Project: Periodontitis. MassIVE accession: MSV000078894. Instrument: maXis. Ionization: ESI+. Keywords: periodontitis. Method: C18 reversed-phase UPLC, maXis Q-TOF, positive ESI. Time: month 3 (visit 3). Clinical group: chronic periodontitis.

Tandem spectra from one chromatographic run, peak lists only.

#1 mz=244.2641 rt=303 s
134.9802	5
162.1179	5
174.9886	5
176.8955	10
178.9489	5
180.1240	5
192.0287	6
194.9033	8
200.9312	5
203.9166	6
207.1411	6
208.9223	5
209.9324	5
212.1773	5
212.9209	6
221.9256	12
223.9344	5
229.1063	5
230.9318	12
231.9400	5
239.9317	5
244.2653	100

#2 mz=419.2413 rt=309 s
273.8603	8
284.8719	9
314.8077	8
319.8837	8
320.9024	10
329.8875	11
331.2117	9
337.7802	9
339.8961	8
348.8526	8
350.1985	8
351.3755	10
357.8804	8
358.1730	6
358.2078	8
359.8764	7
367.9042	8
370.8773	12
375.8758	7
382.8478	7
389.8552	14
419.2416	100

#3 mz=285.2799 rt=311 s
106.0875	44
199.0642	34
216.9494	24
226.9304	35
233.8970	27
234.9514	64
244.9376	90
246.9163	30
249.8990	44
251.9060	37
259.9287	31
260.9067	63
261.9215	47
268.9168	37
269.9191	79
270.2746	40
270.9093	47
271.9115	24
276.9125	49
278.9348	41
285.2795	100

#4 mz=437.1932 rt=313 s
238.1036	5
282.8921	7
289.8548	4
300.9113	7
303.1230	7
314.8586	5
320.9042	7
329.9105	5
342.8528	5
346.8539	4
350.3628	5
350.8727	13
360.8551	5
360.8661	4
368.8918	5
378.8747	7
380.8759	6
396.8795	8
414.8611	6
414.8999	5
430.8763	5
437.1953	100

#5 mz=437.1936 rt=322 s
299.9096	8
303.1231	9
314.8619	10
316.8507	5
318.8750	6
333.8670	7
342.8503	9
350.8762	8
360.8542	7
361.8549	5
368.8851	7
376.8334	5
378.8657	13
379.8701	5
384.2045	4
386.8955	4
396.8826	7
398.8340	5
400.1735	4
412.8660	5
416.8503	10
437.1932	100

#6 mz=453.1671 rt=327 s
285.2814	2
329.9314	3
357.8650	3
359.2491	2
359.8994	3
386.8945	3
390.7413	3
396.8424	2
403.1903	3
411.8711	3
412.8510	3
414.8584	2
414.9084	3
415.1858	3
415.8625	2
426.7942	3
428.1986	3
428.8373	2
432.8634	4
451.2686	4
453.1680	100

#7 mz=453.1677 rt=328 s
185.0063	2
308.9305	2
320.9588	2
341.2362	2
348.8557	2
353.8395	2
359.2456	2
373.9666	2
378.8395	3
385.8271	2
390.2105	2
392.8522	2
395.1641	2
396.8429	4
404.8488	3
424.5044	2
427.1678	2
432.8719	2
446.8427	2
446.9815	3
448.2900	2
453.1678	100

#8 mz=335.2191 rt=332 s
258.9013	15
258.9441	8
259.8954	8
260.9084	8
267.9081	8
272.8901	9
276.9099	38
277.9094	10
278.9096	12
286.9060	11
290.9010	10
292.9050	9
294.9194	100
299.9012	14
299.9278	10
312.1357	8
312.9311	34
313.9304	14
314.9307	14
317.9372	15
323.8879	10
335.2209	81

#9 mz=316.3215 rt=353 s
87.0196	3
106.0866	17
174.1640	3
180.9562	3
187.1471	3
202.8790	3
208.9142	3
214.9189	4
245.1015	3
248.9020	4
249.9088	5
258.9104	4
261.9028	3
267.9194	5
268.9182	4
270.9307	3
275.9070	3
276.9094	3
290.8989	3
296.9204	4
300.9109	3
316.3215	100

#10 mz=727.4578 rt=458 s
155.0679	2
230.1136	2
243.1240	2
338.8958	2
353.1907	1
466.9872	2
543.5139	2
597.0593	2
603.2368	2
686.7177	2
727.4598	100

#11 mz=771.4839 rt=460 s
253.0949	1
271.1470	1
529.7115	1
678.7648	1
714.6721	1
732.9340	1
768.6716	1
771.4850	100

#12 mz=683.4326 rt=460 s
136.0590	2
243.1143	2
271.1646	2
331.1802	2
347.1628	2
375.2039	2
419.2130	2
549.7573	2
597.3157	2
641.6129	3
672.4506	2
683.4333	100

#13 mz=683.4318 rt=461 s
111.0421	1
243.1272	2
244.1217	1
391.2094	1
518.8068	1
534.7700	1
537.2911	1
563.2452	1
573.4240	1
585.7953	1
597.3166	3
598.7318	1
636.7357	1
683.4329	100

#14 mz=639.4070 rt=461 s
214.1179	2
347.1653	2
350.8684	4
410.8431	3
446.8687	4
506.6935	3
553.2933	3
556.7568	2
562.0848	3
568.7737	2
576.7722	3
618.2504	3
637.3807	2
639.4066	100

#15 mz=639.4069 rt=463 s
155.0660	2
186.0853	2
214.1231	1
217.0894	1
228.1442	1
287.1504	2
375.1970	1
376.8450	1
410.8398	2
428.8437	1
430.8367	1
446.8725	2
464.8705	1
526.7637	1
540.0878	1
553.2986	4
553.3925	1
554.2991	2
561.3351	1
593.4004	1
611.0026	1
639.4066	100

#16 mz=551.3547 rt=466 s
127.0440	3
155.0711	2
156.0775	3
181.9439	3
186.0864	3
199.0955	2
200.1001	3
215.0940	3
243.1229	3
259.1166	3
271.1385	3
287.1473	4
287.1953	2
420.7318	3
448.8093	2
465.2440	6
466.2541	3
473.8541	2
479.3330	3
508.0423	3
548.3138	3
551.3561	100

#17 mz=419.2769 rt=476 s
142.0618	6
155.0699	4
171.0607	3
202.0977	3
261.9185	2
293.1373	10
313.2258	2
315.8174	2
316.8643	2
320.2184	2
323.8549	2
325.0083	2
336.8595	2
343.8693	2
362.0530	2
362.3747	2
371.2156	2
374.0553	2
377.1733	2
400.0696	2
407.4983	2
419.2779	100

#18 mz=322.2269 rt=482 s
112.0273	6
116.1566	7
123.1150	10
131.0025	9
215.9049	6
217.1275	11
223.0512	18
226.1368	7
252.9140	9
267.1592	14
268.1727	7
269.9191	7
282.1666	7
285.1785	8
285.9608	6
286.0667	10
290.8985	9
299.9055	9
300.9061	7
303.1885	11
313.7222	7
322.2277	100

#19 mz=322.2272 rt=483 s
112.0278	20
131.0032	16
149.0116	8
153.9981	8
189.9731	8
194.9501	8
217.0778	9
217.1291	20
223.0480	13
234.9037	10
252.9131	10
253.9151	8
267.1678	27
285.1756	13
286.1769	13
290.8940	10
295.0746	8
300.9119	9
303.1897	25
305.9124	8
310.7383	9
322.2272	100

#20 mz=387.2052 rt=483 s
131.0058	11
136.9304	11
215.1045	11
267.1645	41
268.1681	17
285.1741	73
286.0763	9
286.1753	10
303.1864	100
304.1938	12
310.3773	8
321.1937	10
328.8729	11
328.8991	9
341.1987	24
341.8822	8
342.1948	10
355.0383	8
359.2057	26
360.2187	8
364.9179	15
387.2071	68

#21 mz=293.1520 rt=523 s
143.0464	100
144.0516	6
145.0716	8
161.0577	9
194.9144	7
240.8788	8
252.8955	7
260.9183	12
262.9196	8
263.1035	27
267.9109	6
269.9174	8
270.9260	8

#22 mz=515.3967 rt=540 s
112.0285	24
131.0029	5
149.0122	2
223.0501	12
231.1433	11
295.1972	4
313.2046	7
331.2148	5
350.2593	100
350.7602	44
351.2622	13
352.2573	3
352.7593	3
387.2415	8
405.2504	3
515.3942	17

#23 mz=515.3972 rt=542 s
112.0285	28
121.0336	3
131.0006	6
149.0167	3
223.0503	17
224.0535	4
231.1448	18
232.1489	6
295.1890	7
313.2054	8
331.2184	4
350.2596	100
350.7593	41
351.2619	16
351.7616	6
352.2546	3
354.7527	3
370.7705	4
387.2437	11
388.2470	4
513.3727	3
515.3973	11

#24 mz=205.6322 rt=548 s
95.1172	7
98.9763	10
100.9937	5
103.8852	6
109.1028	5
112.9913	21
125.1167	6
125.9909	12
131.0026	100
132.0044	4
137.1269	4
140.1816	7
143.9976	5
149.0131	33
153.0102	4
158.0643	6
167.0238	9
184.9671	10
185.0368	6
185.1214	19
194.1226	27
203.1302	22

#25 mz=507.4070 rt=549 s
135.0310	5
207.0742	6
208.0728	5
209.0701	9
223.1519	19
295.1942	9
313.2756	16
314.2763	7
333.2318	5
342.2693	100
342.7688	50
343.2686	30
343.7786	9
344.2716	7
364.2773	5
370.9460	5
371.2653	47
372.2699	17
373.2571	10
389.2789	10
391.2687	6
399.2661	5

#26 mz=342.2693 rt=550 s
133.0334	10
159.0539	6
171.0388	8
173.0342	8
191.0558	5
207.0706	15
209.0646	10
211.0779	10
223.1534	37
225.1651	10
239.2297	7
279.2188	6
280.2242	6
297.2268	9
313.2732	16
315.2380	7
330.2417	9
333.2499	21
333.7565	12
334.2532	10
335.2486	6
342.2689	100

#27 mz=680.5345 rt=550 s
231.1441	10
350.2600	49
350.7617	23
351.2616	5
353.2691	100
354.2711	17
387.2430	3
515.3986	41
515.9006	25
516.4008	10
516.9001	3

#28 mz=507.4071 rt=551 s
104.0428	14
150.9434	8
207.0697	15
223.1527	10
239.2452	13
272.0760	9
295.1931	14
313.2065	21
313.2772	14
314.2708	13
328.0989	8
342.2697	100
342.7698	74
343.2733	45
343.7754	18
371.2656	58
372.2672	14
373.2589	15
389.2670	18
391.2781	8
415.2380	8
445.2986	11

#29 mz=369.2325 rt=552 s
109.1014	2
112.0319	8
121.0357	3
131.0030	14
134.9930	2
149.0154	5
223.0514	11
231.1462	9
295.1950	6
296.1987	4
313.2040	20
331.2168	17
332.2206	5
349.2262	3
350.2596	100
350.7609	67
351.2631	9
351.7663	3
352.2558	3
359.2683	7
359.7672	3
360.2733	3

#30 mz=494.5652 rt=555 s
213.0044	7
214.9473	4
220.1438	4
270.3102	10
288.9242	5
313.2024	6
331.2127	9
333.2219	5
350.2513	4
351.2621	6
369.2332	4
380.8325	6
402.8410	5
413.1790	4
433.2155	4
443.0265	4
451.1955	4
454.2531	5
469.2338	5
489.3751	5
490.8391	4
494.5681	100

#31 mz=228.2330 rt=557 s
95.0846	8
98.9777	7
100.9961	7
109.1030	6
112.9893	10
123.1199	8
131.0030	100
132.0087	7
134.9918	7
148.9515	8
149.0131	41
156.9770	7
167.0242	6
169.0811	8
184.9687	10
185.1188	7
194.1299	19
194.1846	8
203.1314	15
207.9465	8
212.1348	27
228.2344	20

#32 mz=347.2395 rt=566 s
131.0018	11
175.0328	11
193.0419	12
203.1444	45
204.1462	14
219.1757	100
220.1818	27
223.0475	11
235.1363	14
259.1737	18
282.9039	12
307.2587	10
310.2624	14
317.1528	25
318.1512	34
335.1557	98
336.1586	29
347.2439	11

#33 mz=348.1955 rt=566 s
163.1180	3
203.1443	11
217.1194	3
219.1759	45
220.1764	10
221.1748	4
223.0431	3
227.1158	3
261.0779	3
274.6940	3
279.0927	3
297.0908	4
311.9042	4
313.1922	3
313.2180	3
317.1459	14
321.1400	3
323.1758	3
331.2143	5
335.1559	26
336.1580	9
348.1971	100

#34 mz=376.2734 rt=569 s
98.9861	16
112.0300	15
131.0034	20
149.0123	11
313.2057	11
318.8828	15
321.2155	22
324.9987	17
332.0272	15
339.2228	28
340.2246	15
354.9169	11
357.2383	27
357.2777	13
357.7635	10
360.0537	14
376.2768	100

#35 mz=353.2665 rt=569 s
125.0794	6
184.0686	6
190.1379	7
226.1276	7
236.1649	7
247.2470	12
276.9171	7
290.8919	5
295.1527	5
299.9010	7
300.9122	5
301.8845	7
313.1970	4
331.2143	5
332.0303	8
332.7496	7
350.2660	6
353.2668	100

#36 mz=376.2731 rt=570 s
47.9743	17
112.0300	15
114.0273	19
136.9376	17
149.0102	13
182.1130	23
198.9777	17
223.0483	28
290.8947	16
291.0849	18
308.9010	35
321.2162	38
322.2185	24
339.2193	85
340.2287	22
352.1029	17
352.9244	22
357.0309	19
357.2604	25
357.7679	33
358.7351	17
376.2730	100

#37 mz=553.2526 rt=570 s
154.9442	3
169.0632	4
213.1216	3
238.1648	4
284.2536	4
292.8995	5
339.2199	4
372.2673	5
376.2747	15
376.7812	4
377.7612	4
378.7823	5
419.1806	5
434.2439	3
443.0349	4
463.8086	4
514.7997	3
517.7390	5
529.3718	3
531.3777	3
551.4028	5
553.2566	100

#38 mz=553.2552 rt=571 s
285.1090	2
321.2127	2
327.9182	2
331.2142	3
339.2177	2
375.0283	2
376.2740	2
376.3890	2
404.0244	2
408.0437	2
417.2176	2
419.1796	8
420.1797	5
421.1915	2
440.8385	2
456.2573	2
467.4889	2
473.1948	2
474.8288	2
529.3527	2
551.3961	2
553.2548	100

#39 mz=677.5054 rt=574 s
128.0349	4
184.0723	6
339.2246	4
348.2507	7
349.2667	5
373.2814	5
419.2751	4
435.2867	21
436.2855	5
535.4770	6
551.4021	6
553.3605	6
572.4708	4
590.4752	14
591.4818	9
592.4712	6
645.1481	4
659.4917	5
675.0170	10
677.5086	100

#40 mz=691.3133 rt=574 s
184.0768	20
299.1925	8
314.2723	7
317.2036	5
326.3087	10
389.2430	5
549.4943	5
552.5275	7
566.9722	8
617.8864	8
691.3127	100

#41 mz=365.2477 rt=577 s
119.0861	40
126.0039	26
157.0253	27
175.0481	23
206.1467	31
220.2157	26
231.1674	33
235.1323	42
244.1452	22
279.1210	21
300.9040	27
307.1021	30
325.2348	25
327.2171	21
338.9107	28
347.2455	75
347.7495	37
356.1897	25
356.2447	100
356.3436	26
356.7473	40
363.2648	24

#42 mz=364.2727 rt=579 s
112.0292	10
121.0323	5
121.1011	5
131.0007	12
142.0861	6
210.1489	6
223.0492	15
235.1359	7
244.1371	5
279.1134	5
307.0928	5
309.2185	8
320.2506	6
327.2225	8
336.1900	5
343.7897	6
345.2279	12
347.2288	7
356.2467	8
356.7477	5
362.7006	5
364.2728	100

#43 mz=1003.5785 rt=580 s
367.2828	10
368.2814	5
369.2878	3
659.2862	100
659.5341	2
659.7803	4
660.2900	42
660.3628	3
661.2920	12
662.2715	2
677.2902	4
677.3958	2
828.4190	2
828.9318	4
829.4348	2
1003.5757	7

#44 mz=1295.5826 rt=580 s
308.2540	9
309.2650	2
326.2724	2
395.2856	3
431.3221	4
523.4689	2
550.4665	2
637.5220	3
655.5317	7
656.5323	4
657.5312	2
659.2845	100
660.2910	43
660.4319	2
661.2966	7
662.2923	6
663.3144	2
677.3022	5
703.4421	2
977.9550	3
978.9169	3
1295.5851	14

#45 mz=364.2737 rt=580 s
112.0282	16
131.0007	15
219.1220	16
223.0506	20
226.1298	28
235.1303	16
238.1570	15
309.2110	20
313.1866	23
314.0706	16
317.1124	17
317.2682	17
326.0814	17
327.2225	36
328.2341	18
338.2666	16
343.2774	18
347.2428	55
347.7354	28
356.2464	57
362.2955	16
364.2783	100

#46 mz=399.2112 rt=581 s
136.9358	9
137.0811	8
147.1173	48
148.1241	10
233.0852	6
243.0776	10
281.2174	11
295.2025	7
297.2140	8
299.2270	14
300.2305	8
305.0416	8
313.2026	6
356.1443	13
362.9692	7
365.1475	18
368.6599	7
374.6560	7
374.9682	8
376.6611	18
377.1544	11
399.2117	100

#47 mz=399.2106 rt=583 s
111.9870	8
147.1172	15
156.1356	8
161.1016	8
181.0568	7
187.1576	8
241.9511	8
280.2103	8
293.1815	9
295.1925	10
299.2257	10
313.2144	10
331.2136	10
338.0429	7
338.9174	7
351.0470	8
358.2449	8
365.1469	7
365.2954	8
365.7707	9
386.3039	9
399.2108	100

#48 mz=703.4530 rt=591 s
184.0748	8
211.2086	3
263.2495	3
301.2129	4
309.0964	4
340.3118	4
365.3022	9
427.2639	6
551.5109	7
561.4937	4
564.5396	4
566.5507	9
567.5629	4
575.3878	3
659.2858	26
660.2931	11
661.2943	4
699.4770	3
700.4905	4
701.4708	4
701.5516	3
703.4546	100

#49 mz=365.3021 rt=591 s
152.9497	6
204.1271	7
205.0914	9
226.1310	7
235.1353	6
253.1497	7
276.1555	9
294.2295	7
295.1934	9
295.2353	7
297.2547	8
300.8929	6
303.2419	7
313.1936	12
327.2566	6
331.2100	10
333.2471	12
335.3138	7
347.2470	22
356.2475	13
356.7418	10
365.3042	100

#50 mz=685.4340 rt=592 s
93.0707	4
119.0876	8
164.0059	5
184.0763	8
264.2766	4
295.1921	4
301.2227	4
331.2167	3
340.2883	5
353.2662	45
354.2693	10
355.2629	5
422.3541	4
426.3212	3
427.3170	4
452.3228	4
516.8430	4
523.4819	4
619.5213	5
642.3996	5
682.4904	6
685.4354	100

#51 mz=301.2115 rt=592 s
157.0536	7
238.1185	7
239.2491	7
240.2384	7
257.2451	9
258.2527	18
258.9180	9
259.2470	6
260.2541	8
276.2585	5
301.2124	100

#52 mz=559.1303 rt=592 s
136.0661	7
292.2651	6
301.2131	100
302.2131	19
302.8940	6
303.2250	5
305.2486	7
441.0985	6
557.3751	5
559.1288	99

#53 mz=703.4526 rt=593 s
184.0732	8
280.2974	2
313.2067	2
331.2149	3
365.3083	4
405.7947	3
445.2711	3
526.3814	4
561.4769	4
563.5027	2
564.5468	2
566.5496	9
569.3790	4
620.4114	2
659.2910	13
659.3844	2
660.2957	8
661.2840	4
670.4718	4
700.4876	4
701.4362	3
703.4593	100

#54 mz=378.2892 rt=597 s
109.0987	2
112.0287	18
121.0504	2
130.9998	5
149.0126	4
223.0497	14
235.1047	2
241.0575	2
245.1600	13
246.1676	2
267.2650	2
295.1964	2
314.2001	2
323.2265	8
331.2298	2
341.2355	9
342.2392	2
353.7566	2
359.2458	8
360.2473	3
364.2578	2
378.2893	100

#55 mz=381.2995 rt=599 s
112.0281	18
113.0321	1
131.0033	10
134.9944	2
149.0137	4
223.0498	4
245.1601	9
246.1586	1
247.1544	1
323.2247	5
324.2326	3
325.2317	1
341.2377	8
342.2409	2
359.2481	5
360.2480	4
363.2409	1
378.2911	6
378.7912	12
379.2910	6
379.7984	2
381.2994	100

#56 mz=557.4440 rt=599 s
112.0290	31
121.0350	4
131.0012	2
223.0515	11
224.0511	2
227.0410	2
245.1603	29
246.1623	3
267.2728	3
323.2280	6
341.2376	6
359.2466	9
360.2491	2
378.2910	100
378.7918	42
379.2941	16
379.8011	4
380.2874	3
380.7849	2
415.2717	8
416.2765	2
557.4442	26

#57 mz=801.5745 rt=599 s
184.0744	12
323.2263	46
324.2269	18
341.2375	72
342.2419	15
343.2461	7
359.2475	59
360.2506	10
361.2534	5
377.2633	6
397.2651	10
398.2648	5
415.2765	10
416.2776	8
443.2683	100
444.2715	40
445.2735	9
461.2812	13
681.5335	6
755.5727	29
756.5740	10
801.5790	35

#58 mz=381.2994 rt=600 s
103.0206	2
112.0291	8
131.0024	12
133.0067	3
134.9922	2
149.0131	4
223.0522	5
245.1591	12
246.1632	4
323.2271	9
339.2176	4
341.2381	10
342.2408	4
343.2437	2
359.2467	9
360.2520	5
361.2523	2
378.2900	9
378.7915	22
379.2919	15
379.7955	3
381.2988	100

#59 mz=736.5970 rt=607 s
245.1602	4
378.2927	36
378.7942	18
379.2940	6
381.3025	100
381.9518	3
382.3039	49
383.3058	4
557.4454	15
557.9468	9
558.4499	4

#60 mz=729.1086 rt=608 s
104.0416	16
184.0750	25
207.0777	13
237.1717	23
238.1710	20
267.2733	12
370.3033	52
370.8015	42
371.3042	28
372.2762	11
399.2972	37
400.2891	22
455.3189	10
473.3359	20
549.4576	95
549.9562	100
550.4565	50
550.9603	24
552.4128	11
685.4385	34
686.4381	20
725.5251	12
